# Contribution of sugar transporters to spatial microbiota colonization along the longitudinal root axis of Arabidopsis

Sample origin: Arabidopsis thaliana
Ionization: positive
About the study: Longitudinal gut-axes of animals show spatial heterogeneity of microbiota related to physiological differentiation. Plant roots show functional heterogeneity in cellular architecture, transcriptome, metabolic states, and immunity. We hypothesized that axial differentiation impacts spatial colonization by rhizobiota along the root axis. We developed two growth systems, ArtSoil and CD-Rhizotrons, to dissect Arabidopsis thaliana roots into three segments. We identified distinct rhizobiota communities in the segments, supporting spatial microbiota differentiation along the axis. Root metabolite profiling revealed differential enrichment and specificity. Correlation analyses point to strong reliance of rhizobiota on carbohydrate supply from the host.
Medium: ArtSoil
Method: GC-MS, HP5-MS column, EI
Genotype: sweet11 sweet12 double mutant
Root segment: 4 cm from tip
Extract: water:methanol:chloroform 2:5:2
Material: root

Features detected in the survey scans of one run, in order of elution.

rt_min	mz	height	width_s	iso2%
14.60	318.1	5.2e3	2	-
14.60	359.1	5.1e3	2	-
14.60	186.0	5.0e3	2	-
14.60	102.0	5.0e3	2	-
14.60	288.1	4.8e3	2	-
14.60	215.1	4.7e3	2	-
14.60	260.1	4.2e3	2	-
14.60	86.0	3.9e3	2	-
14.60	315.1	3.9e3	2	-
14.60	175.0	3.7e3	2	-
14.60	231.0	3.5e3	2	-
14.60	329.1	3.5e3	2	-
14.60	302.1	3.4e3	2	-
14.60	70.0	3.2e3	2	-
14.60	216.0	2.6e3	2	-
14.60	142.0	2.5e3	3	-
14.60	303.1	2.5e3	2	-
14.60	135.0	2.4e3	2	-
14.60	199.0	2.3e3	2	-
14.60	289.1	2.2e3	2	-
14.60	71.0	2.2e3	3	-
14.60	314.1	2.2e3	2	-
14.60	228.0	2.1e3	2	-
14.60	241.0	1.7e3	2	-
14.60	170.0	1.6e3	2	-
14.60	161.0	1.6e3	2	-
14.60	84.0	3.3e3	2	-
14.60	200.0	3.1e3	2	-
14.60	85.0	2.7e3	2	-
14.60	198.0	2.4e3	2	-
14.60	86.9	1.6e3	2	-
14.60	213.0	1.6e3	2	-
14.60	98.0	1.4e3	3	-
14.60	341.0	1.4e3	2	-
14.61	307.1	9.5e3	3	18
14.62	364.1	1.4e3	2	-
14.64	404.1	2.5e3	2	-
14.64	503.2	4.1e3	2	-
14.64	504.2	2.5e3	2	22
14.64	405.1	1.5e3	2	-
